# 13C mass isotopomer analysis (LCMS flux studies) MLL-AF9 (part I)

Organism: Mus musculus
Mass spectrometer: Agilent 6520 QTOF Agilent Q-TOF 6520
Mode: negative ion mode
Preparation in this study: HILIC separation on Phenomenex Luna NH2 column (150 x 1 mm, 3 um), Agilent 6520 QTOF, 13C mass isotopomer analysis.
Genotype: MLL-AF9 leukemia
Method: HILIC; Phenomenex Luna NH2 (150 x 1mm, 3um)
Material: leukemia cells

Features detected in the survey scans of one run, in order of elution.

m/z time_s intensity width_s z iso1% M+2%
286.100 409 1.6e3 28 - - -
851.508 409 1.5e3 31 - - -
208.066 409 1.3e3 18 - - -
828.551 409 1.3e3 23 - - -
235.180 410 2.8e3 42 - - -
228.160 410 2.8e3 12 - - -
868.186 410 1.8e3 72 - - -
121.029 411 3.7e3 19 - - -
466.167 411 3.0e3 27 1 47 -
851.496 411 1.4e3 36 - - -
600.234 413 2.6e3 77 1 48 -
345.100 413 2.1e3 8 - - -
265.121 413 1.4e3 15 - - -
744.561 414 1.9e3 9 - - -
693.654 414 1.2e3 74 - - -
802.537 415 3.2e3 23 - - -
761.570 415 1.4e3 48 - - -
850.495 416 2.8e3 26 - - -
844.575 417 1.9e3 13 - - -
828.561 417 1.4e3 23 - - -
599.231 418 5.2e3 80 - - -
389.305 418 2.5e3 54 1 22 -
424.791 418 1.4e3 74 - - -
177.024 419 2.8e3 10 - - -
763.560 419 1.2e3 6 - - -
744.556 421 1.5e3 8 - - -
221.091 422 1.8e3 37 - - -
176.041 422 1.3e3 12 - - -
345.105 424 1.9e3 7 - - -
826.558 424 1.8e3 10 - - -
693.326 424 1.4e3 14 1 61 -
680.613 424 1.3e3 36 - - -
390.826 424 1.3e3 82 - - -
293.158 425 1.6e3 8 - - -
667.611 426 1.2e3 42 - - -
241.119 427 4.3e3 14 - - -
117.055 427 2.1e3 13 - - -
293.152 427 1.5e3 6 - - -
227.200 427 1.3e3 31 - - -
168.032 428 1.5e3 12 - - -
642.593 431 2.4e3 197 - - -
289.057 431 2.0e3 32 - - -
864.562 432 2.4e3 34 1 37 -
517.149 432 1.3e3 36 - - -
832.515 434 1.9e3 39 - - -
744.563 434 1.7e3 36 - - -
826.568 434 1.7e3 8 - - -
196.028 435 2.6e3 16 - - -
214.144 435 1.8e3 18 - - -
822.572 436 1.7e3 19 - - -
859.538 436 1.5e3 34 - - -
704.454 437 1.7e3 17 - - -
317.115 437 1.3e3 24 - - -
855.555 438 3.8e3 40 - - -
395.092 438 1.9e3 99 - - -
193.053 438 1.2e3 9 - - -
748.550 439 1.5e3 26 - - -
662.577 439 1.5e3 20 - - -
806.502 440 5.1e3 34 - - -
383.108 440 2.4e3 29 - - -
251.102 440 1.7e3 37 - - -
528.108 440 1.6e3 20 - - -
856.558 441 2.2e3 37 - - -
653.110 443 1.4e3 14 - - -
506.122 444 2.4e3 24 - - -
748.538 444 1.6e3 84 - - -
847.540 444 1.5e3 12 - - -
883.573 445 4.4e3 35 1 37 -
272.999 445 3.1e3 22 - - -
847.655 445 3.0e3 12 - - -
666.599 445 2.5e3 130 - - -
1007.587 445 1.6e3 25 1 69 -
734.534 445 1.4e3 4 - - -
196.030 445 1.3e3 6 - - -
382.112 446 3.4e3 33 - - -
807.506 446 2.7e3 38 - - -
653.118 446 2.0e3 27 - - -
644.590 446 1.3e3 134 - - -
528.103 446 1.3e3 11 - - -
850.637 446 1.2e3 14 - - -
881.168 447 2.1e3 16 1 38 39
625.071 447 1.3e3 13 - - -
827.576 447 1.3e3 20 - - -
286.977 448 5.6e3 25 - - -
631.139 448 5.0e3 19 1 26 24
874.094 448 4.9e3 13 1 28 41
756.153 448 3.1e3 18 1 28 -
537.006 448 2.4e3 20 - - -
646.049 448 2.0e3 9 - - -
713.185 448 1.3e3 29 1 63 -
660.578 449 4.1e3 108 - - -
1006.584 449 3.0e3 25 - - -
374.036 449 2.9e3 14 - - -
646.046 449 2.1e3 18 - - -
687.604 449 2.0e3 166 - - -
999.109 449 1.7e3 11 - - -
1006.185 449 1.2e3 13 - - -
501.072 450 5.1e3 10 - - -
79.957 450 4.8e3 24 - - -
771.061 450 2.8e3 16 1 26 34
1131.599 450 1.8e3 20 - - -
896.071 450 1.6e3 17 1 40 51
1032.593 450 1.2e3 22 - - -
560.471 451 2.0e3 10 - - -
896.079 451 1.8e3 11 - - -
327.031 452 2.5e3 68 - - -
871.566 452 2.4e3 23 - - -
560.475 452 2.1e3 50 - - -
417.997 452 1.3e3 21 - - -
418.002 453 1.5e3 21 - - -
831.284 454 1.3e3 74 1 49 -
558.465 455 2.7e3 50 1 40 -
892.593 455 1.7e3 18 - - -
183.962 456 1.9e3 42 - - -
289.060 456 1.5e3 51 - - -
670.610 457 3.6e3 187 - - -
764.532 457 1.3e3 27 - - -
643.594 457 1.3e3 184 - - -
345.090 458 1.7e3 13 - - -
597.529 458 1.7e3 17 - - -
815.557 459 1.7e3 31 - - -
181.965 460 4.8e3 44 - - -
841.571 461 3.0e3 34 - - -
891.590 461 2.8e3 28 - - -
744.550 461 1.3e3 49 1 56 -
230.985 461 1.3e3 46 - - -
911.565 462 4.9e3 80 - - -
227.103 462 1.3e3 30 - - -
844.569 463 2.6e3 57 - - -
701.510 463 1.8e3 66 - - -
751.553 463 1.5e3 87 - - -
852.598 465 1.5e3 14 - - -
713.186 465 1.2e3 34 - - -
845.568 467 1.8e3 29 - - -
756.515 467 1.4e3 24 - - -
801.561 467 1.3e3 25 - - -
997.014 468 1.5e3 31 - - -
329.094 468 1.3e3 20 - - -
703.527 468 1.3e3 51 - - -
827.594 469 2.0e3 110 - - -
850.652 469 1.6e3 14 - - -
806.530 470 1.9e3 5 - - -
788.530 471 2.0e3 70 - - -
271.096 471 1.7e3 11 - - -
171.136 471 1.4e3 8 - - -
762.513 472 3.3e3 99 1 53 -
581.075 472 1.5e3 36 - - -
660.566 474 3.5e3 6 - - -
729.535 474 1.2e3 46 - - -
838.545 475 4.6e3 77 - - -
258.918 475 2.9e3 9 1 26 -
132.012 475 2.4e3 37 - - -
873.449 475 1.9e3 43 - - -
329.090 475 1.5e3 10 - - -
765.562 475 1.4e3 8 - - -
596.524 476 5.5e3 92 1 49 -
187.107 476 3.3e3 57 - - -
726.523 477 5.2e3 64 1 44 -
806.544 477 2.4e3 6 - - -
677.537 477 2.0e3 7 - - -
850.631 477 1.4e3 12 - - -
598.513 477 1.3e3 23 - - -
720.493 478 1.9e3 78 1 53 -
845.566 478 1.7e3 11 - - -
789.542 478 1.2e3 43 - - -
330.918 478 1.2e3 11 - - -
660.561 479 3.8e3 42 - - -
912.569 479 2.9e3 74 - - -
189.037 479 1.2e3 10 - - -
679.468 480 1.4e3 10 - - -
232.923 481 3.0e3 36 - - -
251.104 481 2.0e3 13 - - -
647.465 482 4.1e3 62 - - -
172.957 482 3.0e3 40 - - -
368.245 482 2.0e3 70 - - -
258.920 483 3.4e3 33 - - -
728.532 483 2.4e3 49 - - -
631.505 483 1.7e3 61 1 50 -
865.569 483 1.5e3 36 - - -
331.097 483 1.5e3 25 - - -
210.931 483 1.4e3 31 - - -
699.500 483 1.4e3 31 - - -
579.501 484 3.3e3 77 - - -
849.653 484 2.8e3 63 - - -
465.151 484 2.4e3 8 - - -
820.628 484 2.0e3 31 - - -
661.545 485 4.1e3 66 - - -
198.954 485 1.7e3 32 - - -
423.096 485 1.2e3 11 - - -
320.124 486 4.5e3 36 - - -
251.105 486 2.2e3 10 - - -
584.517 486 1.5e3 67 1 53 -
808.518 487 4.4e3 49 - - -
536.503 487 1.8e3 82 - - -
662.558 487 1.5e3 10 - - -
286.923 487 1.5e3 5 - - -
577.493 488 5.4e3 76 - - -
718.458 488 2.7e3 29 - - -
329.093 488 1.8e3 32 - - -
312.907 488 1.6e3 29 - - -
